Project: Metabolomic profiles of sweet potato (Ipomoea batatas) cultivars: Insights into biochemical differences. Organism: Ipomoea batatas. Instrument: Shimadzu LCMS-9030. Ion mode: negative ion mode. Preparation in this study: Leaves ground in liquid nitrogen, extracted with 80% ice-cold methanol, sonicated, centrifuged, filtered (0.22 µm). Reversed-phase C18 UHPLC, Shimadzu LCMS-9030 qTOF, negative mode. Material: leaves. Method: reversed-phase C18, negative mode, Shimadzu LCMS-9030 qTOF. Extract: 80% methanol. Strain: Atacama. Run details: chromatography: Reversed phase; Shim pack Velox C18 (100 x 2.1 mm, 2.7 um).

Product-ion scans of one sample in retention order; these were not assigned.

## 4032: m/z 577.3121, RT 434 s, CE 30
125.024 0.075
148.991 0.084
152.986 0.135
164.986 0.271
182.997 0.044
206.997 0.104
225.008 1.000
243.018 0.084
277.217 0.116
299.045 0.219

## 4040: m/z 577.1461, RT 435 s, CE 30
125.024 0.080
148.991 0.081
152.986 0.112
164.986 0.249
182.997 0.043
206.997 0.103
225.007 1.000
243.018 0.063
277.217 0.129
299.044 0.228

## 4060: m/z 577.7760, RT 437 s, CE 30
148.991 0.083
152.986 0.141
164.986 0.286
206.996 0.125
225.007 1.000
226.011 0.295
243.018 0.072
277.217 0.077
299.045 0.200
300.047 0.100

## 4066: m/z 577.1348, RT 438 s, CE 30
125.024 0.078
134.976 0.045
148.991 0.097
152.986 0.128
164.986 0.303
206.997 0.099
225.008 1.000
277.217 0.105
299.045 0.239
577.138 0.145

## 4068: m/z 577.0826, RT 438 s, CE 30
125.024 0.075
134.975 0.044
148.991 0.092
152.986 0.117
164.986 0.286
206.997 0.107
225.008 1.000
277.218 0.116
299.044 0.236

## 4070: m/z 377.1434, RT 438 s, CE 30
100.933 0.184
116.928 1.000
309.173 0.231

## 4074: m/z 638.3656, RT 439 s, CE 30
277.218 0.163
342.128 0.206
343.139 0.097
360.140 1.000
361.148 0.209
378.150 0.044
449.156 0.037
578.270 0.049
638.364 0.405

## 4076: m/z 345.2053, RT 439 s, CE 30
122.093 0.074
277.217 1.000

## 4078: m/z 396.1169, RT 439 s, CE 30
103.912 0.251
118.899 1.000
119.907 0.381
135.902 0.212

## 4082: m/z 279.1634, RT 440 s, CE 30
279.164 1.000

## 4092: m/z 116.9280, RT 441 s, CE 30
100.927 1.000

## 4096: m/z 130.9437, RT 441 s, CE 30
100.934 1.000

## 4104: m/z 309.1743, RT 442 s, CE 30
122.976 0.321
218.074 0.039
309.174 1.000

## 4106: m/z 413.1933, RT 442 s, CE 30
277.217 1.000

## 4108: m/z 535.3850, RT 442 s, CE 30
186.809 0.243
489.389 1.000

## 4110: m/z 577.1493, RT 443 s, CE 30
125.024 0.079
134.975 0.054
148.991 0.100
152.986 0.100
164.986 0.310
206.997 0.102
225.008 1.000
277.217 0.187
299.045 0.282
577.150 0.074

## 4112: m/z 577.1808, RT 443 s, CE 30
122.975 0.051
125.024 0.066
134.975 0.043
148.991 0.082
152.986 0.112
164.986 0.280
206.997 0.092
225.007 1.000
277.218 0.157
299.044 0.265

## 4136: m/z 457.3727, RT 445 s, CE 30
313.253 0.176
385.315 1.000
457.374 0.345

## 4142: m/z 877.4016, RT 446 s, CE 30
173.045 0.161
282.742 0.134
541.319 1.000
577.270 0.834
577.430 0.097
715.375 0.796
877.406 0.328

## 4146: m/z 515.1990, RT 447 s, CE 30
135.045 0.456
152.996 0.261
161.025 0.306
173.045 0.833
176.040 0.326
179.035 0.781
191.056 1.000
263.150 0.379
349.276 0.569
353.088 0.589

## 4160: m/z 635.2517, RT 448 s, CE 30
527.210 0.964
529.481 0.271
544.214 0.849
559.236 0.788
577.270 1.000
635.254 0.375

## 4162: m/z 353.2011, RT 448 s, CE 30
191.055 0.249
353.200 1.000

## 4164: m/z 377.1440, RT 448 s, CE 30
116.929 1.000

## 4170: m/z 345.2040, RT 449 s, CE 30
277.217 1.000

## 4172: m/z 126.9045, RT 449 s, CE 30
126.905 1.000

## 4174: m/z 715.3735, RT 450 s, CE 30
133.029 0.264
193.049 0.245
541.317 1.000

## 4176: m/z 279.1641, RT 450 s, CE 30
279.165 1.000

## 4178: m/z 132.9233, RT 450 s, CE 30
100.933 1.000

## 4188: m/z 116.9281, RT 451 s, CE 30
100.925 1.000

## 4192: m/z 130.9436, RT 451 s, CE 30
100.933 1.000

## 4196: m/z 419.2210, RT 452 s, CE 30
251.201 1.000

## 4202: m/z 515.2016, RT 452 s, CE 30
173.046 1.000
179.035 0.386
191.056 0.438
349.273 0.543
353.092 0.248

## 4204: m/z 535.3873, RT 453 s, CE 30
489.380 1.000

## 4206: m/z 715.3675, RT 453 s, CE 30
173.045 0.604
193.051 0.296
541.317 1.000
715.367 0.269

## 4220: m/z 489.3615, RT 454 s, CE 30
149.027 0.957
175.498 1.000

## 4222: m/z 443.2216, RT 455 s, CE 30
177.164 0.203
185.022 0.202
275.201 1.000

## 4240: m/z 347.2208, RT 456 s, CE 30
279.233 1.000

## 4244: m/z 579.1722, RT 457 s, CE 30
148.991 0.089
152.986 0.092
164.986 0.221
182.997 0.061
206.997 0.102
225.008 1.000
243.019 0.087
279.232 0.170
299.045 0.222
579.164 0.099

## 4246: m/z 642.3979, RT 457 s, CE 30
279.234 0.232
344.142 0.054
345.147 0.062
362.155 1.000
363.160 0.128
642.399 0.497

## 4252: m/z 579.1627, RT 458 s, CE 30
125.024 0.080
148.991 0.085
152.986 0.109
164.986 0.244
206.997 0.123
225.007 1.000
243.018 0.088
279.233 0.169
299.045 0.229
579.169 0.114

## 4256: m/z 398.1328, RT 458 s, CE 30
103.913 0.666
118.899 1.000
119.907 0.479
135.900 0.352
362.153 0.432

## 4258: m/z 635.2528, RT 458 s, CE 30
473.197 0.189
490.204 0.267
505.228 0.329
549.219 0.253
575.232 0.261
576.238 0.436
592.235 0.119
635.255 1.000

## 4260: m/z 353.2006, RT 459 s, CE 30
116.928 0.085
122.974 0.120
135.047 0.044
142.115 0.027
191.055 0.105
353.201 1.000

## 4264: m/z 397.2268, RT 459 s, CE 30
122.975 0.078
397.228 1.000

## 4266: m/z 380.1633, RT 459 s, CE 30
100.926 0.368
116.928 1.000
117.929 0.299
312.172 0.774

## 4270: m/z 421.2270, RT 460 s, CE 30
353.202 1.000
387.407 0.330

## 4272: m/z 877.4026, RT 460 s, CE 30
173.045 0.369
179.036 0.234
351.074 0.133
541.319 0.109
715.371 1.000
877.403 0.546

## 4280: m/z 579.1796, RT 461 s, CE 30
122.975 0.061
125.024 0.066
148.991 0.078
152.986 0.132
164.986 0.266
206.997 0.146
225.007 1.000
243.017 0.104
279.232 0.183
299.046 0.259

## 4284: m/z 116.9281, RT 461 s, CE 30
100.925 1.000

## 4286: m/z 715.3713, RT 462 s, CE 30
173.046 1.000
177.019 0.072
541.320 0.145
579.284 0.346
715.373 0.417

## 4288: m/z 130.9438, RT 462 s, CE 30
100.933 1.000

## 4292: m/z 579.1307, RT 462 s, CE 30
122.975 0.050
125.024 0.059
148.991 0.058
152.986 0.127
164.985 0.236
206.997 0.114
225.008 1.000
243.018 0.113
279.233 0.165
299.045 0.186

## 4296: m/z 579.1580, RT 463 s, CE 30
125.024 0.064
148.991 0.074
152.986 0.117
164.986 0.223
206.997 0.106
225.008 1.000
243.018 0.093
279.233 0.120
299.044 0.206
579.153 0.130

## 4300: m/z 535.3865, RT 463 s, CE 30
489.380 1.000

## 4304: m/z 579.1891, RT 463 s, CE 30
125.024 0.083
148.992 0.079
152.986 0.161
164.986 0.218
182.997 0.043
206.996 0.121
225.008 1.000
243.018 0.106
279.233 0.130
299.044 0.192

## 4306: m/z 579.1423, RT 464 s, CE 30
125.024 0.078
148.991 0.076
152.986 0.097
164.986 0.217
182.996 0.048
206.997 0.101
225.007 1.000
243.017 0.102
279.233 0.157
299.045 0.216

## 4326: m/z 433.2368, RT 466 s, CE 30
152.996 1.000

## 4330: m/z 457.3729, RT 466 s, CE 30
313.257 0.158
331.268 0.061
367.303 0.076
385.315 1.000
457.374 0.362

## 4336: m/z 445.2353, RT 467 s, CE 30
277.217 1.000

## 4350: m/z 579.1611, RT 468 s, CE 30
125.024 0.051
134.975 0.040
148.990 0.069
152.986 0.100
164.986 0.232
182.997 0.041
206.996 0.087
225.008 1.000
279.232 0.112
299.045 0.266

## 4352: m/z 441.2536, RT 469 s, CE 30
441.179 0.035
441.253 1.000

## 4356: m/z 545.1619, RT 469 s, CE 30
152.996 0.262
164.906 0.622
167.012 0.197
178.883 0.583
178.921 0.272
193.908 1.000
194.915 0.257
250.944 0.406
266.935 0.339
477.283 0.608

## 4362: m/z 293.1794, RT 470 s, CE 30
293.180 1.000

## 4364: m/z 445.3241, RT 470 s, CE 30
277.217 1.000

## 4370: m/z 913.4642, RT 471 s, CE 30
277.218 0.728
445.236 1.000
745.443 0.039
913.462 0.532

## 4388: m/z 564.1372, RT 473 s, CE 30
177.914 0.253
179.893 0.094
193.908 1.000
194.915 0.117
205.909 0.113
235.919 0.284
249.935 0.169
250.942 0.159
439.135 0.116
528.157 0.385

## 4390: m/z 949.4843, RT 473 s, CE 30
245.043 0.169
253.217 0.116
445.235 0.099
481.258 1.000
949.484 0.278

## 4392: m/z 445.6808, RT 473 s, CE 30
167.010 0.034
185.023 0.043
277.218 1.000
278.221 0.923

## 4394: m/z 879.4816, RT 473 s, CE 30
152.995 0.294
277.219 0.129
433.237 1.000
445.235 0.215

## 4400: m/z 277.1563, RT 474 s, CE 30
271.891 1.000

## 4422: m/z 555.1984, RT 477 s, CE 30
125.024 0.069
148.991 0.080
152.986 0.125
164.986 0.249
182.997 0.050
206.997 0.119
225.007 1.000
243.018 0.090
255.233 0.133
299.044 0.220

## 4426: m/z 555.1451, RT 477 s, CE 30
125.024 0.069
148.991 0.075
152.986 0.128
164.986 0.260
182.997 0.054
206.997 0.103
225.007 1.000
243.018 0.107
255.233 0.129
299.044 0.222

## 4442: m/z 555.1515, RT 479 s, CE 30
125.024 0.082
148.991 0.069
152.986 0.114
164.986 0.258
206.997 0.109
225.008 1.000
243.018 0.094
255.233 0.138
299.044 0.221
555.159 0.140

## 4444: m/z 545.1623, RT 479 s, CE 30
164.905 1.000
167.011 0.268
178.885 0.938
178.921 0.299
193.908 0.851
194.916 0.499
210.911 0.322
249.933 0.289
250.941 0.315
545.161 0.292

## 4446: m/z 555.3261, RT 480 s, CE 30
125.024 0.081
148.991 0.086
152.986 0.148
164.986 0.267
182.996 0.067
206.997 0.115
225.008 1.000
243.018 0.100
255.233 0.168
299.045 0.205

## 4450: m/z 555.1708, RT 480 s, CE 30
125.024 0.088
148.991 0.078
152.986 0.120
164.986 0.261
182.997 0.066
206.997 0.113
225.007 1.000
243.018 0.099
255.233 0.154
299.044 0.222

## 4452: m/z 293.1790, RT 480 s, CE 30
293.180 1.000

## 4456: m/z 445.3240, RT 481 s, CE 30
185.022 0.031
277.218 1.000

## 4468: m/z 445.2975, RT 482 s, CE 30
185.022 0.036
277.218 1.000

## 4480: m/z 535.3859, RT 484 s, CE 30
181.973 0.101
489.382 1.000

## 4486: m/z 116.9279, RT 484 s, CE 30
100.924 1.000

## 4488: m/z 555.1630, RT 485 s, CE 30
125.024 0.063
134.975 0.044
148.991 0.075
152.986 0.112
164.986 0.256
206.996 0.115
225.008 1.000
243.018 0.098
255.233 0.115
299.044 0.209

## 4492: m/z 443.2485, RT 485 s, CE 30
359.154 1.000
427.217 0.529

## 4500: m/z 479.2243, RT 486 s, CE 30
427.220 1.000

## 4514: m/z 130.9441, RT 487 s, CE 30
100.933 1.000
104.774 0.157

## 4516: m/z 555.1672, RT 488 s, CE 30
125.024 0.089
134.975 0.049
148.991 0.105
152.986 0.173
164.986 0.244
206.997 0.107
225.007 1.000
243.018 0.090
255.234 0.162
299.044 0.258

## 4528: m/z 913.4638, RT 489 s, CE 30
277.218 0.474
445.236 1.000
536.985 0.034
913.461 0.356

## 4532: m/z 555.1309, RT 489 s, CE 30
125.024 0.068
134.975 0.042
148.991 0.077
152.986 0.121
164.986 0.254
206.996 0.135
225.007 1.000
243.018 0.043
255.233 0.127
299.044 0.262

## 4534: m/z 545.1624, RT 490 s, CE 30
110.985 0.156
151.017 0.196
164.905 1.000
167.011 0.210
178.884 0.301
179.892 0.185
193.908 0.822
194.915 0.705
250.943 0.194
545.160 0.180

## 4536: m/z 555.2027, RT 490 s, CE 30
125.024 0.082
134.975 0.055
148.991 0.083
152.986 0.112
164.986 0.269
206.997 0.120
225.007 1.000
243.018 0.059
255.233 0.111
299.045 0.256

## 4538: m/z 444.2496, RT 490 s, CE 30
159.083 0.039
359.155 0.247
360.155 1.000
428.219 0.610

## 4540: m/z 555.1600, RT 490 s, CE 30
125.024 0.068
134.975 0.042
148.991 0.077
152.986 0.126
164.986 0.272
206.997 0.097
225.007 1.000
243.017 0.038
255.234 0.105
299.044 0.245

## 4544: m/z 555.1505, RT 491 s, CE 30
122.975 0.042
125.024 0.074
134.975 0.057
148.991 0.090
152.986 0.119
164.986 0.277
206.997 0.100
225.008 1.000
255.233 0.111
299.045 0.248

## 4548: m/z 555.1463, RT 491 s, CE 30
125.024 0.068
134.975 0.047
148.991 0.072
152.986 0.112
164.986 0.291
206.997 0.118
225.008 1.000
255.233 0.092
299.045 0.253

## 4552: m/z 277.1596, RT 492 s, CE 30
207.176 1.000

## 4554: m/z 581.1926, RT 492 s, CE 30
152.991 0.243
225.007 0.744
236.925 0.702
277.218 1.000
445.236 0.719

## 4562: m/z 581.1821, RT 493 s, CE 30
116.930 0.139
152.987 0.170
164.986 0.221
225.007 1.000
243.017 0.119
277.218 0.743
281.249 0.151
299.044 0.230
445.237 0.303
581.179 0.395

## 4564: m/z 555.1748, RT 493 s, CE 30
125.024 0.081
134.975 0.049
148.991 0.088
152.987 0.107
164.986 0.260
206.997 0.114
225.007 1.000
255.233 0.091
299.045 0.251
555.170 0.197

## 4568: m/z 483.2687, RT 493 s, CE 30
152.996 0.175
154.999 0.043
245.045 0.084
246.047 0.048
247.048 0.065
255.233 1.000

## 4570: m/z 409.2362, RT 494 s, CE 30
152.995 1.000

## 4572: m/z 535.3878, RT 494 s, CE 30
256.573 0.154
489.382 1.000

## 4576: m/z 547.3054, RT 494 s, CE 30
379.285 1.000

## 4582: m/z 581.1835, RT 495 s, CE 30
148.991 0.063
152.986 0.126
164.986 0.241
182.996 0.053
206.998 0.092
225.007 1.000
243.017 0.099
277.217 0.070
281.249 0.155
299.044 0.237

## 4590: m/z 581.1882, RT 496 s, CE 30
125.024 0.068
148.991 0.094
152.986 0.124
164.986 0.253
206.997 0.109
225.007 1.000
243.019 0.081
281.249 0.124
299.045 0.266
581.187 0.105

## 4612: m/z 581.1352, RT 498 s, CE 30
122.975 0.044
125.024 0.063
148.991 0.055
152.986 0.097
164.986 0.211
206.997 0.120
225.007 1.000
243.019 0.090
281.249 0.157
299.045 0.215

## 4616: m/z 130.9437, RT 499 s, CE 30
100.933 1.000

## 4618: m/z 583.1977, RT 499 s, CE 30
125.025 0.143
166.982 0.254
208.994 0.228
225.008 0.771
226.010 0.257
227.003 1.000
236.928 0.165
281.248 0.330
300.961 0.157
301.042 0.266

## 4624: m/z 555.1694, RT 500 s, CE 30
122.976 0.039
125.025 0.110
134.976 0.039
148.991 0.096
152.987 0.092
164.986 0.335
206.997 0.110
225.008 1.000
255.233 0.089
299.045 0.284

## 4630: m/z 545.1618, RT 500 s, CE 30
193.907 1.000
194.913 0.465

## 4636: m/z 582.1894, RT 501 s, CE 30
148.991 0.106
152.987 0.132
164.986 0.186
165.988 0.104
225.007 1.000
226.010 0.371
282.253 0.124
299.044 0.177
300.049 0.105
582.183 0.229

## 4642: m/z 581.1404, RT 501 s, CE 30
148.991 0.050
152.987 0.110
164.986 0.249
206.997 0.115
225.008 1.000
243.018 0.098
281.248 0.174
299.045 0.270

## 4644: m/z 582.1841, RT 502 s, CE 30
125.025 0.107
164.986 0.185
225.007 1.000
226.010 0.338
243.017 0.134
281.251 0.091
282.253 0.104
299.044 0.272
300.051 0.091
582.187 0.118

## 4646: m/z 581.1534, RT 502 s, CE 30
148.991 0.056
152.986 0.107
164.986 0.226
182.997 0.054
206.997 0.103
225.007 1.000
243.017 0.086
281.248 0.144
299.044 0.246
581.154 0.160

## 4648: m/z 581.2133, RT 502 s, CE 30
125.024 0.062
148.991 0.065
152.986 0.105
164.986 0.249
182.996 0.050
206.997 0.093
225.007 1.000
243.019 0.072
281.250 0.148
299.045 0.200

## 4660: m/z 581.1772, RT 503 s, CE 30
125.024 0.065
148.991 0.091
152.986 0.094
164.986 0.223
206.997 0.093
225.007 1.000
243.018 0.093
281.249 0.153
299.045 0.222
581.170 0.073

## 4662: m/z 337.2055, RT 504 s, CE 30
337.207 1.000

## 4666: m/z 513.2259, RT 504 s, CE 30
277.217 1.000

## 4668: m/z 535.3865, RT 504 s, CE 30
489.382 1.000
